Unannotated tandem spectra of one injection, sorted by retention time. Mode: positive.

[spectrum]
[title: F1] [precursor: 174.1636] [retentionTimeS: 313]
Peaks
MZ:129.1022 | rel_int:100
MZ:130.1024 | rel_int:13
MZ:101.0694 | rel_int:10
MZ:86.0946 | rel_int:9
MZ:90.9018 | rel_int:8
MZ:122.0260 | rel_int:6
MZ:92.8981 | rel_int:5
MZ:126.1253 | rel_int:5
MZ:174.1632 | rel_int:4
MZ:105.0323 | rel_int:4
MZ:116.1068 | rel_int:4
MZ:128.0439 | rel_int:4

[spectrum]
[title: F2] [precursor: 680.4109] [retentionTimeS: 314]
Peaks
MZ:227.1058 | rel_int:100
MZ:273.1132 | rel_int:35
MZ:183.0774 | rel_int:33
MZ:227.1452 | rel_int:20
MZ:228.1063 | rel_int:17
MZ:292.0818 | rel_int:15
MZ:209.1368 | rel_int:15
MZ:355.2751 | rel_int:13
MZ:199.0706 | rel_int:13
MZ:584.2974 | rel_int:12
MZ:199.1477 | rel_int:12
MZ:274.1245 | rel_int:11
MZ:664.3391 | rel_int:11
MZ:552.3208 | rel_int:11

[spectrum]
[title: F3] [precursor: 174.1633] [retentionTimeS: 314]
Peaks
MZ:129.1023 | rel_int:100
MZ:130.1077 | rel_int:15
MZ:103.1196 | rel_int:11
MZ:104.0065 | rel_int:6
MZ:131.1057 | rel_int:6
MZ:84.0773 | rel_int:5
MZ:127.0361 | rel_int:5
MZ:87.0984 | rel_int:5
MZ:91.0540 | rel_int:5
MZ:150.0130 | rel_int:5
MZ:90.8996 | rel_int:4

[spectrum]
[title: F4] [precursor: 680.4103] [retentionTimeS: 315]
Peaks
MZ:227.1048 | rel_int:100
MZ:273.1098 | rel_int:60
MZ:292.0776 | rel_int:33
MZ:337.2580 | rel_int:24
MZ:183.0761 | rel_int:22
MZ:228.1091 | rel_int:15
MZ:664.3451 | rel_int:15
MZ:199.0714 | rel_int:12
MZ:414.2621 | rel_int:12
MZ:338.2595 | rel_int:11
MZ:626.3717 | rel_int:11
MZ:319.2441 | rel_int:11
MZ:552.3379 | rel_int:11
MZ:109.0398 | rel_int:10

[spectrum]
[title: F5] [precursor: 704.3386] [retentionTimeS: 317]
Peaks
MZ:704.3361 | rel_int:100
MZ:658.2961 | rel_int:57
MZ:659.3045 | rel_int:15
MZ:337.2519 | rel_int:9
MZ:643.9992 | rel_int:5
MZ:528.3245 | rel_int:5
MZ:702.3767 | rel_int:5
MZ:200.1938 | rel_int:4
MZ:658.2460 | rel_int:4
MZ:660.2950 | rel_int:4
MZ:155.0950 | rel_int:3
MZ:650.3079 | rel_int:3
MZ:90.9796 | rel_int:3
MZ:224.1543 | rel_int:3

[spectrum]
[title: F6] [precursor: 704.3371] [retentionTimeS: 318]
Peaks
MZ:704.3376 | rel_int:100
MZ:658.2930 | rel_int:42
MZ:659.2975 | rel_int:27
MZ:337.2556 | rel_int:7
MZ:644.0090 | rel_int:7
MZ:702.3727 | rel_int:7
MZ:270.0762 | rel_int:4
MZ:683.3685 | rel_int:4
MZ:557.3404 | rel_int:4
MZ:205.1200 | rel_int:3
MZ:624.3491 | rel_int:3
MZ:668.3057 | rel_int:3
MZ:228.1473 | rel_int:3
MZ:266.9140 | rel_int:3

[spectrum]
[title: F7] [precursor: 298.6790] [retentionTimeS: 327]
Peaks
MZ:272.1654 | rel_int:100
MZ:105.0699 | rel_int:52
MZ:224.1320 | rel_int:42
MZ:132.1023 | rel_int:40
MZ:81.0660 | rel_int:40
MZ:91.0532 | rel_int:32
MZ:281.1671 | rel_int:29
MZ:107.0828 | rel_int:25
MZ:206.1274 | rel_int:25
MZ:86.0938 | rel_int:23
MZ:95.0845 | rel_int:22
MZ:254.1460 | rel_int:22
MZ:224.0874 | rel_int:20
MZ:227.1303 | rel_int:20

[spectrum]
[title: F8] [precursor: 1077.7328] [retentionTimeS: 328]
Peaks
MZ:502.3326 | rel_int:100
MZ:468.3481 | rel_int:87
MZ:520.3435 | rel_int:54
MZ:486.3585 | rel_int:43
MZ:538.3529 | rel_int:34
MZ:503.3379 | rel_int:30
MZ:556.3643 | rel_int:29
MZ:522.3770 | rel_int:27
MZ:337.2546 | rel_int:26
MZ:469.3524 | rel_int:26
MZ:504.3687 | rel_int:22
MZ:521.3454 | rel_int:18
MZ:487.3622 | rel_int:15
MZ:166.0885 | rel_int:11

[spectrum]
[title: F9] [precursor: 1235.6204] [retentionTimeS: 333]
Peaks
MZ:682.3560 | rel_int:100
MZ:1235.6230 | rel_int:95
MZ:683.3577 | rel_int:38
MZ:600.3286 | rel_int:9
MZ:578.3495 | rel_int:8
MZ:601.3517 | rel_int:4
MZ:538.3423 | rel_int:4

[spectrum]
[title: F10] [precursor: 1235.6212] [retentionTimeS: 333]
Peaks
MZ:682.3541 | rel_int:100
MZ:1235.6206 | rel_int:99
MZ:683.3542 | rel_int:37
MZ:600.3259 | rel_int:20
MZ:578.3395 | rel_int:18
MZ:684.3564 | rel_int:10
MZ:1231.6194 | rel_int:9
MZ:1232.5952 | rel_int:7
MZ:1177.6694 | rel_int:7
MZ:579.3444 | rel_int:7
MZ:676.4072 | rel_int:6
MZ:1156.0917 | rel_int:5
MZ:601.3306 | rel_int:5
MZ:1178.6766 | rel_int:5

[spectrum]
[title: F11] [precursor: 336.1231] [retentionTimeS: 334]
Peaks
MZ:336.1210 | rel_int:100
MZ:209.1384 | rel_int:21
MZ:107.0825 | rel_int:13
MZ:199.1457 | rel_int:8
MZ:269.1761 | rel_int:8
MZ:145.1011 | rel_int:7
MZ:237.1843 | rel_int:7
MZ:251.1834 | rel_int:6
MZ:286.1454 | rel_int:6
MZ:312.1819 | rel_int:6
MZ:265.1424 | rel_int:6
MZ:280.8905 | rel_int:6
MZ:125.0734 | rel_int:6
MZ:190.0971 | rel_int:6

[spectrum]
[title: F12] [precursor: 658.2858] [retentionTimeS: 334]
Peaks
MZ:600.3303 | rel_int:100
MZ:606.3470 | rel_int:56
MZ:337.2529 | rel_int:41
MZ:601.3270 | rel_int:39
MZ:224.0567 | rel_int:17
MZ:560.3348 | rel_int:17
MZ:319.2454 | rel_int:13
MZ:169.0996 | rel_int:11
MZ:356.2619 | rel_int:10
MZ:338.2553 | rel_int:9
MZ:86.0929 | rel_int:9
MZ:187.1468 | rel_int:9
MZ:199.1490 | rel_int:9
MZ:228.1549 | rel_int:9

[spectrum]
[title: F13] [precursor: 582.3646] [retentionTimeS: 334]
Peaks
MZ:579.3491 | rel_int:100
MZ:580.3531 | rel_int:28
MZ:414.2699 | rel_int:10
MZ:561.3378 | rel_int:8
MZ:578.3478 | rel_int:5
MZ:413.2682 | rel_int:5
MZ:188.0701 | rel_int:4
MZ:337.2577 | rel_int:4

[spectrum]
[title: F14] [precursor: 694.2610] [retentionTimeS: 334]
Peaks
MZ:600.3272 | rel_int:100
MZ:601.3276 | rel_int:66
MZ:602.3306 | rel_int:21
MZ:658.2924 | rel_int:20
MZ:149.1232 | rel_int:5
MZ:246.9442 | rel_int:5
MZ:320.2513 | rel_int:5
MZ:434.3149 | rel_int:5
MZ:601.6649 | rel_int:5
MZ:167.0680 | rel_int:5
MZ:283.9235 | rel_int:5
MZ:377.2196 | rel_int:5
MZ:578.3588 | rel_int:5
MZ:97.0993 | rel_int:5

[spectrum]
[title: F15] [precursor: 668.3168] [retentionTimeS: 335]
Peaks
MZ:600.3271 | rel_int:100
MZ:601.3356 | rel_int:34
MZ:632.3276 | rel_int:12
MZ:631.2582 | rel_int:11
MZ:566.3447 | rel_int:9
MZ:601.6779 | rel_int:9
MZ:147.1233 | rel_int:8
MZ:345.1585 | rel_int:8
MZ:602.3320 | rel_int:8
MZ:592.2853 | rel_int:8
MZ:562.3286 | rel_int:8
MZ:166.0536 | rel_int:7
MZ:128.9563 | rel_int:7
MZ:82.9420 | rel_int:7

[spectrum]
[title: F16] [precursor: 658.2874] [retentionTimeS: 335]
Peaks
MZ:600.3249 | rel_int:100
MZ:601.3315 | rel_int:72
MZ:606.3397 | rel_int:55
MZ:337.2559 | rel_int:53
MZ:319.2412 | rel_int:34
MZ:224.0943 | rel_int:18
MZ:335.2393 | rel_int:14
MZ:185.1364 | rel_int:14
MZ:566.3445 | rel_int:12
MZ:227.1581 | rel_int:12
MZ:560.3229 | rel_int:12
MZ:635.3141 | rel_int:12
MZ:309.2604 | rel_int:11
MZ:219.0845 | rel_int:11

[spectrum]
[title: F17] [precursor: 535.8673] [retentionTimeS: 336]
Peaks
MZ:337.2525 | rel_int:100
MZ:502.3309 | rel_int:77
MZ:166.0877 | rel_int:61
MZ:120.0809 | rel_int:51
MZ:338.2595 | rel_int:48
MZ:319.2471 | rel_int:42
MZ:227.1468 | rel_int:39
MZ:213.1623 | rel_int:36
MZ:183.1191 | rel_int:27
MZ:248.1243 | rel_int:22
MZ:225.1656 | rel_int:17
MZ:209.1408 | rel_int:17
MZ:320.2430 | rel_int:16
MZ:133.0581 | rel_int:16

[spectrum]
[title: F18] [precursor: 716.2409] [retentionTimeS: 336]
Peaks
MZ:600.3342 | rel_int:100
MZ:601.3312 | rel_int:36
MZ:602.3365 | rel_int:8
MZ:617.3518 | rel_int:8
MZ:199.1562 | rel_int:8
MZ:337.2552 | rel_int:7
MZ:656.2797 | rel_int:6
MZ:594.3063 | rel_int:5
MZ:698.2910 | rel_int:5
MZ:439.1503 | rel_int:4
MZ:280.8844 | rel_int:4
MZ:516.0236 | rel_int:4
MZ:81.0301 | rel_int:4
MZ:333.9106 | rel_int:4

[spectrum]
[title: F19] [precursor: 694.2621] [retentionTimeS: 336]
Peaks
MZ:600.3270 | rel_int:100
MZ:601.3333 | rel_int:51
MZ:658.2841 | rel_int:22
MZ:602.3268 | rel_int:19
MZ:541.3577 | rel_int:19
MZ:136.0388 | rel_int:10
MZ:633.3527 | rel_int:10
MZ:283.0771 | rel_int:9
MZ:229.1541 | rel_int:9
MZ:319.2423 | rel_int:9
MZ:226.9572 | rel_int:8
MZ:335.2296 | rel_int:8
MZ:639.3917 | rel_int:8
MZ:549.3127 | rel_int:8

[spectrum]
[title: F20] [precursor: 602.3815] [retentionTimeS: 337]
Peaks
MZ:600.3292 | rel_int:100
MZ:228.0984 | rel_int:14
MZ:182.0929 | rel_int:5
MZ:584.3666 | rel_int:5
MZ:566.3597 | rel_int:5

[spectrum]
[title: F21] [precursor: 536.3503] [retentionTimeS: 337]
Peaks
MZ:337.2523 | rel_int:100
MZ:166.0874 | rel_int:68
MZ:120.0808 | rel_int:57
MZ:227.1425 | rel_int:49
MZ:502.3370 | rel_int:47
MZ:319.2469 | rel_int:37
MZ:159.1189 | rel_int:28
MZ:209.1341 | rel_int:28
MZ:223.1500 | rel_int:21
MZ:133.0593 | rel_int:21
MZ:482.3621 | rel_int:18
MZ:338.2495 | rel_int:16
MZ:503.3329 | rel_int:16
MZ:320.2444 | rel_int:15

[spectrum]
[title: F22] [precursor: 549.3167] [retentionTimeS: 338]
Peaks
MZ:337.2534 | rel_int:100
MZ:495.2929 | rel_int:78
MZ:319.2455 | rel_int:46
MZ:495.7894 | rel_int:46
MZ:159.1175 | rel_int:29
MZ:213.1658 | rel_int:21
MZ:293.2326 | rel_int:19
MZ:309.2633 | rel_int:19
MZ:227.1489 | rel_int:18
MZ:271.0791 | rel_int:18
MZ:209.1344 | rel_int:17
MZ:522.8091 | rel_int:17
MZ:327.1666 | rel_int:16
MZ:546.3666 | rel_int:16

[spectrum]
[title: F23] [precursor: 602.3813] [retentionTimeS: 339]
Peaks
MZ:600.3264 | rel_int:100
MZ:228.1006 | rel_int:50
MZ:182.0956 | rel_int:15
MZ:566.3533 | rel_int:10
MZ:110.0702 | rel_int:10
MZ:584.3640 | rel_int:10
MZ:567.3686 | rel_int:8
MZ:585.3716 | rel_int:8
MZ:583.3736 | rel_int:7
MZ:227.1057 | rel_int:6
MZ:582.3077 | rel_int:4
MZ:307.1097 | rel_int:4
MZ:347.2347 | rel_int:4
MZ:564.3072 | rel_int:4

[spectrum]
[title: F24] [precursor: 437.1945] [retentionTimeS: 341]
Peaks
MZ:437.1933 | rel_int:100
MZ:253.1473 | rel_int:11
MZ:218.9230 | rel_int:9
MZ:123.1152 | rel_int:8
MZ:303.1255 | rel_int:8
MZ:267.1143 | rel_int:8
MZ:369.6501 | rel_int:8
MZ:218.9071 | rel_int:8
MZ:349.2844 | rel_int:7
MZ:304.1236 | rel_int:7
MZ:135.0063 | rel_int:7
MZ:147.0045 | rel_int:7
MZ:229.0209 | rel_int:6
MZ:278.2036 | rel_int:6

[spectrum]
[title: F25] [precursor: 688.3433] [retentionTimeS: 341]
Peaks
MZ:688.3415 | rel_int:100
MZ:526.3546 | rel_int:12
MZ:313.0608 | rel_int:10
MZ:229.1624 | rel_int:8
MZ:339.2638 | rel_int:8
MZ:600.3302 | rel_int:8
MZ:232.0614 | rel_int:6
MZ:616.3228 | rel_int:6
MZ:671.3484 | rel_int:6
MZ:93.0693 | rel_int:5
MZ:220.0930 | rel_int:5
MZ:438.2082 | rel_int:5
MZ:138.0505 | rel_int:4
MZ:191.0338 | rel_int:4

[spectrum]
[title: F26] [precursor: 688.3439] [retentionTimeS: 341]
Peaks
MZ:688.3433 | rel_int:100
MZ:685.4045 | rel_int:10
MZ:120.0816 | rel_int:8
MZ:686.4114 | rel_int:8
MZ:313.0547 | rel_int:6
MZ:526.3639 | rel_int:6
MZ:189.1330 | rel_int:5
MZ:355.2627 | rel_int:5
MZ:600.3254 | rel_int:5
MZ:457.3542 | rel_int:4
MZ:513.4567 | rel_int:4
MZ:293.1405 | rel_int:4
MZ:320.1345 | rel_int:4
MZ:298.2152 | rel_int:4

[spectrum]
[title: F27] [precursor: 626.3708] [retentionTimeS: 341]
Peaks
MZ:623.0316 | rel_int:100
MZ:624.0367 | rel_int:34
MZ:541.0120 | rel_int:14
MZ:622.0226 | rel_int:12
MZ:319.2457 | rel_int:8
MZ:254.0990 | rel_int:7
MZ:477.9960 | rel_int:5
MZ:278.9362 | rel_int:5
MZ:413.9916 | rel_int:5
MZ:542.0190 | rel_int:5
MZ:204.9740 | rel_int:5
MZ:457.0024 | rel_int:5
MZ:187.1477 | rel_int:5
MZ:559.0194 | rel_int:5

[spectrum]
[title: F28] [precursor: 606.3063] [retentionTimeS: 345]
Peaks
MZ:606.3072 | rel_int:100
MZ:413.2672 | rel_int:16
MZ:216.0307 | rel_int:7
MZ:588.2964 | rel_int:6
MZ:488.2820 | rel_int:5
MZ:489.2889 | rel_int:5
MZ:414.2727 | rel_int:3
MZ:431.2718 | rel_int:3
MZ:604.3436 | rel_int:3
MZ:337.2564 | rel_int:3
MZ:589.3022 | rel_int:2
MZ:590.2964 | rel_int:2
MZ:209.1348 | rel_int:2
MZ:199.1516 | rel_int:2

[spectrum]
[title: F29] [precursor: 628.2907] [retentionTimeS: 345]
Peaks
MZ:628.2880 | rel_int:100
MZ:582.2468 | rel_int:21
MZ:238.0174 | rel_int:17
MZ:453.2571 | rel_int:10
MZ:584.2646 | rel_int:5
MZ:319.2461 | rel_int:5
MZ:625.0368 | rel_int:5
MZ:583.2480 | rel_int:4
MZ:337.2533 | rel_int:3
MZ:469.2413 | rel_int:3
MZ:213.1662 | rel_int:3
MZ:256.0385 | rel_int:3
MZ:78.9556 | rel_int:3
MZ:421.1718 | rel_int:3

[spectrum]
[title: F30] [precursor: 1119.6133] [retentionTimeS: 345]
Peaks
MZ:1119.6113 | rel_int:100
MZ:628.2943 | rel_int:7
MZ:337.2613 | rel_int:7
MZ:535.3486 | rel_int:7
MZ:629.3013 | rel_int:6
MZ:864.0442 | rel_int:6
MZ:998.0481 | rel_int:5
MZ:781.2758 | rel_int:5
MZ:704.3619 | rel_int:5
MZ:1082.9537 | rel_int:4
MZ:716.3154 | rel_int:4
MZ:742.2700 | rel_int:4
MZ:845.3527 | rel_int:4
MZ:600.3277 | rel_int:4

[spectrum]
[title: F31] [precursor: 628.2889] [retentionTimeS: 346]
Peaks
MZ:628.2876 | rel_int:100
MZ:582.2444 | rel_int:19
MZ:238.0128 | rel_int:7
MZ:583.2508 | rel_int:6
MZ:626.3197 | rel_int:5
MZ:191.9727 | rel_int:2
MZ:469.2419 | rel_int:2
MZ:584.2481 | rel_int:2
MZ:625.0314 | rel_int:2
MZ:453.2708 | rel_int:1
MZ:556.5728 | rel_int:1
MZ:183.0827 | rel_int:1
MZ:204.0654 | rel_int:1
MZ:251.1189 | rel_int:1

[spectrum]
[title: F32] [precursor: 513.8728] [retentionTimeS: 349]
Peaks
MZ:512.3359 | rel_int:100
MZ:460.3421 | rel_int:97
MZ:337.2547 | rel_int:73
MZ:459.8398 | rel_int:73
MZ:291.7189 | rel_int:51
MZ:319.2442 | rel_int:49
MZ:283.2094 | rel_int:36
MZ:227.1431 | rel_int:31
MZ:463.2922 | rel_int:28
MZ:100.0746 | rel_int:25
MZ:320.2504 | rel_int:22
MZ:332.7405 | rel_int:22
MZ:147.1168 | rel_int:21
MZ:209.1345 | rel_int:21

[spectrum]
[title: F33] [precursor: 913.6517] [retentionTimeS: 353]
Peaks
MZ:805.5883 | rel_int:100
MZ:337.2543 | rel_int:64
MZ:823.5992 | rel_int:59
MZ:469.3427 | rel_int:54
MZ:806.5951 | rel_int:49
MZ:841.6067 | rel_int:41
MZ:824.5972 | rel_int:34
MZ:877.6307 | rel_int:29
MZ:470.3510 | rel_int:28
MZ:859.6165 | rel_int:24
MZ:895.6346 | rel_int:24
MZ:913.6410 | rel_int:22
MZ:842.6046 | rel_int:22
MZ:115.0880 | rel_int:17

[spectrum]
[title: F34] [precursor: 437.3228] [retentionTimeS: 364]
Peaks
MZ:369.2814 | rel_int:100
MZ:337.2577 | rel_int:33
MZ:227.1444 | rel_int:33
MZ:199.1504 | rel_int:28
MZ:370.2813 | rel_int:25
MZ:319.2453 | rel_int:22
MZ:147.1164 | rel_int:22
MZ:157.1015 | rel_int:19
MZ:119.0891 | rel_int:18
MZ:209.1312 | rel_int:17
MZ:169.1032 | rel_int:15
MZ:243.1768 | rel_int:15
MZ:387.2938 | rel_int:15
MZ:295.2014 | rel_int:14

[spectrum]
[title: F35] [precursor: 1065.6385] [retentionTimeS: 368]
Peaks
MZ:500.3171 | rel_int:100
MZ:472.3272 | rel_int:55
MZ:337.2537 | rel_int:49
MZ:136.0765 | rel_int:47
MZ:501.3221 | rel_int:44
MZ:518.3269 | rel_int:40
MZ:975.5900 | rel_int:39
MZ:1011.6038 | rel_int:35
MZ:536.3315 | rel_int:32
MZ:338.2667 | rel_int:28
MZ:519.3301 | rel_int:24
MZ:957.5692 | rel_int:24
MZ:319.2412 | rel_int:21
MZ:1030.6244 | rel_int:19

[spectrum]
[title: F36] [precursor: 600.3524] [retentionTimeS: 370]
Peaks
MZ:510.3214 | rel_int:100
MZ:511.3136 | rel_int:28
MZ:227.0841 | rel_int:18
MZ:600.3468 | rel_int:18
MZ:512.3221 | rel_int:13
MZ:584.3585 | rel_int:9
MZ:415.2816 | rel_int:6
MZ:96.0031 | rel_int:6
MZ:397.2440 | rel_int:5
MZ:433.2917 | rel_int:5
MZ:163.0760 | rel_int:5
MZ:368.0517 | rel_int:5
MZ:467.2460 | rel_int:5
MZ:517.1042 | rel_int:5

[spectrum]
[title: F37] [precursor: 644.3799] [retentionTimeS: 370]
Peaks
MZ:590.3452 | rel_int:100
MZ:337.2548 | rel_int:50
MZ:591.3543 | rel_int:34
MZ:208.1001 | rel_int:30
MZ:319.2421 | rel_int:23
MZ:199.1487 | rel_int:17
MZ:213.1670 | rel_int:16
MZ:161.1329 | rel_int:11
MZ:592.3476 | rel_int:11
MZ:180.0683 | rel_int:10
MZ:159.1183 | rel_int:9
MZ:227.1430 | rel_int:8
MZ:209.1368 | rel_int:8
MZ:145.1016 | rel_int:7

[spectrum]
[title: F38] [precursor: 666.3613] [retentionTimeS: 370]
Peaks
MZ:666.3589 | rel_int:100
MZ:548.3365 | rel_int:11
MZ:200.9557 | rel_int:6
MZ:350.0306 | rel_int:5
MZ:216.9179 | rel_int:5
MZ:649.3472 | rel_int:5
MZ:232.0577 | rel_int:5
MZ:234.1623 | rel_int:4
MZ:322.9798 | rel_int:4
MZ:341.0102 | rel_int:4
MZ:335.2359 | rel_int:3
MZ:267.1240 | rel_int:3
MZ:215.1521 | rel_int:3
MZ:664.6148 | rel_int:3

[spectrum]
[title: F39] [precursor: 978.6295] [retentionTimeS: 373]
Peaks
MZ:978.6318 | rel_int:100
MZ:337.2569 | rel_int:61
MZ:552.3275 | rel_int:24
MZ:535.3239 | rel_int:23
MZ:534.3232 | rel_int:22
MZ:338.2661 | rel_int:20
MZ:888.5790 | rel_int:19
MZ:960.6201 | rel_int:19
MZ:355.2674 | rel_int:17
MZ:458.2787 | rel_int:15
MZ:226.9523 | rel_int:15
MZ:408.2885 | rel_int:12
MZ:870.5525 | rel_int:11
MZ:922.5658 | rel_int:10

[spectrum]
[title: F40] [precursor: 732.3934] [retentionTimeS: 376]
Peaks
MZ:337.2531 | rel_int:100
MZ:296.1149 | rel_int:62
MZ:678.3665 | rel_int:44
MZ:319.2423 | rel_int:32
MZ:338.2581 | rel_int:29
MZ:320.2508 | rel_int:17
MZ:355.2642 | rel_int:17
MZ:561.3441 | rel_int:17
MZ:227.1477 | rel_int:16
MZ:560.3321 | rel_int:16
MZ:356.2773 | rel_int:14
MZ:527.3639 | rel_int:13
MZ:679.3649 | rel_int:11
MZ:197.1405 | rel_int:11

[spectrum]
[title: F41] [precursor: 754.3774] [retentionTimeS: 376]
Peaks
MZ:754.3778 | rel_int:100
MZ:216.9240 | rel_int:11
MZ:319.1448 | rel_int:11
MZ:109.1049 | rel_int:10
MZ:221.0932 | rel_int:8
MZ:121.0828 | rel_int:8
MZ:736.3717 | rel_int:8
MZ:550.3545 | rel_int:8
MZ:364.0907 | rel_int:7
MZ:179.0709 | rel_int:7
MZ:387.2859 | rel_int:7
MZ:233.1553 | rel_int:7
MZ:355.2539 | rel_int:7
MZ:441.2770 | rel_int:7

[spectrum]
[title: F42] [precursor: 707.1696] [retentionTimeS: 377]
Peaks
MZ:707.1677 | rel_int:100
MZ:156.0744 | rel_int:6
MZ:223.0662 | rel_int:5
MZ:541.3670 | rel_int:5
MZ:641.5937 | rel_int:5
MZ:232.0535 | rel_int:5
MZ:379.0043 | rel_int:5
MZ:299.0627 | rel_int:5
MZ:528.3432 | rel_int:5
MZ:667.0046 | rel_int:5
MZ:157.9496 | rel_int:4
MZ:237.1714 | rel_int:4
MZ:544.3773 | rel_int:4
MZ:361.1653 | rel_int:4

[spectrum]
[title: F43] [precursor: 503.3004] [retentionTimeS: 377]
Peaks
MZ:413.2666 | rel_int:100
MZ:414.2722 | rel_int:31
MZ:431.2762 | rel_int:10
MZ:119.0885 | rel_int:7
MZ:432.2765 | rel_int:6
MZ:213.1674 | rel_int:6
MZ:132.1062 | rel_int:6
MZ:97.1002 | rel_int:5
MZ:189.1271 | rel_int:5
MZ:337.2556 | rel_int:5
MZ:241.1550 | rel_int:5
MZ:339.2619 | rel_int:4
MZ:211.1507 | rel_int:4
MZ:355.2646 | rel_int:4

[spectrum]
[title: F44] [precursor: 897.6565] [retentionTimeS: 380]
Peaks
MZ:825.6100 | rel_int:100
MZ:807.6028 | rel_int:96
MZ:337.2555 | rel_int:95
MZ:826.6157 | rel_int:88
MZ:459.3170 | rel_int:85
MZ:843.6183 | rel_int:83
MZ:808.6064 | rel_int:71
MZ:844.6227 | rel_int:61
MZ:879.6373 | rel_int:50
MZ:469.3467 | rel_int:46
MZ:338.2567 | rel_int:39
MZ:458.2726 | rel_int:35
MZ:355.2648 | rel_int:34
MZ:471.3624 | rel_int:32

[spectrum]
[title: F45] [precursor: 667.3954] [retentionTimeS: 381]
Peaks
MZ:188.0714 | rel_int:100
MZ:205.0992 | rel_int:51
MZ:337.2534 | rel_int:46
MZ:319.2441 | rel_int:26
MZ:541.3470 | rel_int:23
MZ:209.1333 | rel_int:17
MZ:159.0926 | rel_int:16
MZ:338.2556 | rel_int:13
MZ:227.1800 | rel_int:10
MZ:542.3458 | rel_int:9
MZ:255.1843 | rel_int:8
MZ:320.2523 | rel_int:8
MZ:227.1455 | rel_int:8
MZ:223.1487 | rel_int:8

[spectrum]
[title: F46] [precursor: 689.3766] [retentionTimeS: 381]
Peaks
MZ:599.3463 | rel_int:100
MZ:600.3490 | rel_int:39
MZ:689.3720 | rel_int:17
MZ:601.3597 | rel_int:15
MZ:355.0756 | rel_int:9
MZ:602.3298 | rel_int:8
MZ:413.2635 | rel_int:8
MZ:225.0462 | rel_int:7
MZ:582.3218 | rel_int:6
MZ:356.0819 | rel_int:5
MZ:300.0646 | rel_int:5
MZ:458.2327 | rel_int:5
MZ:489.0932 | rel_int:5
MZ:401.2627 | rel_int:4

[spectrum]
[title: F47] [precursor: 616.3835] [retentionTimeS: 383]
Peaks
MZ:526.3541 | rel_int:100
MZ:527.3561 | rel_int:39
MZ:616.3815 | rel_int:14
MZ:540.0087 | rel_int:11
MZ:508.3390 | rel_int:7
MZ:558.0184 | rel_int:6
MZ:395.2565 | rel_int:5
MZ:274.9375 | rel_int:4
MZ:528.3545 | rel_int:4
MZ:413.9810 | rel_int:4
MZ:394.2702 | rel_int:3
MZ:455.9930 | rel_int:3
MZ:477.9789 | rel_int:3
MZ:110.1049 | rel_int:3

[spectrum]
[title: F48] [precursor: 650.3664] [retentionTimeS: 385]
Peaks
MZ:560.3350 | rel_int:100
MZ:561.3406 | rel_int:38
MZ:650.3622 | rel_int:13
MZ:562.3464 | rel_int:12
MZ:542.3247 | rel_int:9
MZ:543.3205 | rel_int:6
MZ:133.0985 | rel_int:5
MZ:286.1721 | rel_int:4
MZ:188.0705 | rel_int:4
MZ:321.2503 | rel_int:4
MZ:209.1322 | rel_int:4
MZ:309.0944 | rel_int:4
MZ:397.2692 | rel_int:4
MZ:80.9475 | rel_int:3

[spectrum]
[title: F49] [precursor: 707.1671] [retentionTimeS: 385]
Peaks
MZ:707.1670 | rel_int:100
MZ:300.0697 | rel_int:4
MZ:271.1159 | rel_int:4
MZ:285.0089 | rel_int:4
MZ:359.0329 | rel_int:3
MZ:705.4575 | rel_int:3
MZ:355.2637 | rel_int:3
MZ:248.9909 | rel_int:3
MZ:137.0964 | rel_int:3
MZ:367.1505 | rel_int:3
MZ:215.1868 | rel_int:3
MZ:301.0368 | rel_int:3
MZ:522.7950 | rel_int:3
MZ:276.1754 | rel_int:2

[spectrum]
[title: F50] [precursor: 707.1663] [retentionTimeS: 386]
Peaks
MZ:707.1671 | rel_int:100
MZ:285.0096 | rel_int:6
MZ:358.0750 | rel_int:5
MZ:361.0352 | rel_int:4
MZ:108.0857 | rel_int:4
MZ:107.0860 | rel_int:4
MZ:330.9948 | rel_int:4
MZ:272.0579 | rel_int:3
MZ:295.1583 | rel_int:3
MZ:606.2150 | rel_int:3
MZ:123.0431 | rel_int:3
MZ:156.9501 | rel_int:3
MZ:242.2199 | rel_int:3
MZ:252.1320 | rel_int:3

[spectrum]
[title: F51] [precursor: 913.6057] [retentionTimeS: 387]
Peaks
MZ:469.3071 | rel_int:100
MZ:821.6207 | rel_int:77
MZ:839.6224 | rel_int:71
MZ:857.6484 | rel_int:65
MZ:875.6514 | rel_int:65
MZ:893.6534 | rel_int:63
MZ:858.6359 | rel_int:60
MZ:911.6684 | rel_int:56
MZ:337.2560 | rel_int:44
MZ:822.6234 | rel_int:40
MZ:483.3644 | rel_int:36
MZ:840.6310 | rel_int:35
MZ:470.3045 | rel_int:31
MZ:876.6433 | rel_int:26

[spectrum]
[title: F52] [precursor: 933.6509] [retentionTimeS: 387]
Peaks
MZ:933.6528 | rel_int:100
MZ:200.9574 | rel_int:6
MZ:337.1670 | rel_int:6
MZ:420.3783 | rel_int:5
MZ:483.3112 | rel_int:5
MZ:918.5602 | rel_int:5
MZ:337.2544 | rel_int:5
MZ:147.1192 | rel_int:5
MZ:467.3096 | rel_int:4
MZ:484.3480 | rel_int:4
MZ:272.0207 | rel_int:4
MZ:413.1875 | rel_int:4
MZ:232.0474 | rel_int:4
MZ:504.9745 | rel_int:4

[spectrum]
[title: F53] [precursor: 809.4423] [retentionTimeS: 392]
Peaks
MZ:809.4438 | rel_int:100
MZ:296.2583 | rel_int:1
MZ:458.2232 | rel_int:1
MZ:753.5168 | rel_int:1
MZ:192.1163 | rel_int:1
MZ:337.2517 | rel_int:1
MZ:401.1750 | rel_int:1
MZ:417.2762 | rel_int:1
MZ:175.0402 | rel_int:1
MZ:184.0729 | rel_int:1
MZ:199.0944 | rel_int:1
MZ:271.1526 | rel_int:1
MZ:476.3251 | rel_int:1
MZ:444.2490 | rel_int:1

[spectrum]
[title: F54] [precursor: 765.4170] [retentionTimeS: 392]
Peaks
MZ:765.4166 | rel_int:100
MZ:709.1774 | rel_int:3
MZ:365.1863 | rel_int:2
MZ:271.1569 | rel_int:2
MZ:83.0578 | rel_int:2
MZ:89.0591 | rel_int:2
MZ:188.0703 | rel_int:2
MZ:136.1178 | rel_int:2
MZ:232.9223 | rel_int:2
MZ:337.2538 | rel_int:2
MZ:393.1585 | rel_int:2
MZ:340.2790 | rel_int:2
MZ:362.2794 | rel_int:2
MZ:246.9203 | rel_int:1

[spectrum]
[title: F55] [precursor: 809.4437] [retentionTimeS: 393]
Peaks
MZ:809.4424 | rel_int:100
MZ:296.2603 | rel_int:5
MZ:161.0970 | rel_int:5
MZ:383.2145 | rel_int:4
MZ:807.3864 | rel_int:3
MZ:725.4285 | rel_int:3
MZ:205.0909 | rel_int:3
MZ:208.0467 | rel_int:3
MZ:511.2897 | rel_int:3
MZ:735.4897 | rel_int:3
MZ:111.0426 | rel_int:3
MZ:243.1712 | rel_int:3
MZ:260.2133 | rel_int:3
MZ:283.1150 | rel_int:2

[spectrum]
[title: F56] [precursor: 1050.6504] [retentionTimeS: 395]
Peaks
MZ:337.2543 | rel_int:100
MZ:606.3397 | rel_int:68
MZ:960.5932 | rel_int:49
MZ:942.5802 | rel_int:47
MZ:270.1027 | rel_int:36
MZ:943.5931 | rel_int:29
MZ:338.2558 | rel_int:27
MZ:979.6119 | rel_int:26
MZ:607.3412 | rel_int:23
MZ:319.2449 | rel_int:21
MZ:996.6097 | rel_int:18
MZ:961.6086 | rel_int:17
MZ:978.5959 | rel_int:14
MZ:355.2700 | rel_int:14

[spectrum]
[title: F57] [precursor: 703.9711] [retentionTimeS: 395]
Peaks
MZ:622.9263 | rel_int:100
MZ:355.0715 | rel_int:77
MZ:337.2542 | rel_int:60
MZ:623.9248 | rel_int:54
MZ:623.4216 | rel_int:41
MZ:632.4316 | rel_int:36
MZ:632.9385 | rel_int:28
MZ:371.0961 | rel_int:25
MZ:356.0724 | rel_int:25
MZ:223.0679 | rel_int:25
MZ:659.4557 | rel_int:25
MZ:184.0748 | rel_int:24
MZ:649.9541 | rel_int:21
MZ:640.9211 | rel_int:20

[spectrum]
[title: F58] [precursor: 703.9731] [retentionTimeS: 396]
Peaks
MZ:355.0728 | rel_int:100
MZ:631.9296 | rel_int:82
MZ:632.4357 | rel_int:81
MZ:319.2489 | rel_int:71
MZ:623.4260 | rel_int:68
MZ:622.9302 | rel_int:59
MZ:359.0261 | rel_int:52
MZ:633.4300 | rel_int:42
MZ:372.1047 | rel_int:39
MZ:371.1044 | rel_int:37
MZ:415.0471 | rel_int:31
MZ:373.0886 | rel_int:30
MZ:281.0504 | rel_int:29
MZ:357.0756 | rel_int:29

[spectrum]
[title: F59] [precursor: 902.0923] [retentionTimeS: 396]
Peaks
MZ:337.2552 | rel_int:100
MZ:355.2672 | rel_int:36
MZ:338.2581 | rel_int:27
MZ:458.2744 | rel_int:26
MZ:794.5164 | rel_int:20
MZ:812.5283 | rel_int:18
MZ:830.5418 | rel_int:14
MZ:319.2477 | rel_int:13
MZ:813.5294 | rel_int:13
MZ:476.2807 | rel_int:11
MZ:795.5217 | rel_int:9
MZ:848.5416 | rel_int:8
MZ:459.2761 | rel_int:8
MZ:663.4097 | rel_int:8

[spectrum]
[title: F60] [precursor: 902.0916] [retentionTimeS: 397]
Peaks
MZ:337.2556 | rel_int:100
MZ:355.2653 | rel_int:32
MZ:458.2737 | rel_int:16
MZ:338.2569 | rel_int:16
MZ:794.5178 | rel_int:16
MZ:319.2455 | rel_int:15
MZ:830.5364 | rel_int:15
MZ:812.5252 | rel_int:13
MZ:476.2804 | rel_int:13
MZ:795.5107 | rel_int:11
MZ:459.2786 | rel_int:10
MZ:356.2678 | rel_int:9
MZ:848.5428 | rel_int:8
MZ:663.9136 | rel_int:8

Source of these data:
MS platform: maXis
Run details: method: maXis Q-ToF LC-MS/MS; material: synthetic conjugated bile acid mixture (bile acids CA, CDCA, DCA, HDCA, UDCA, muricholic acids with amino acids); run type: standard
Data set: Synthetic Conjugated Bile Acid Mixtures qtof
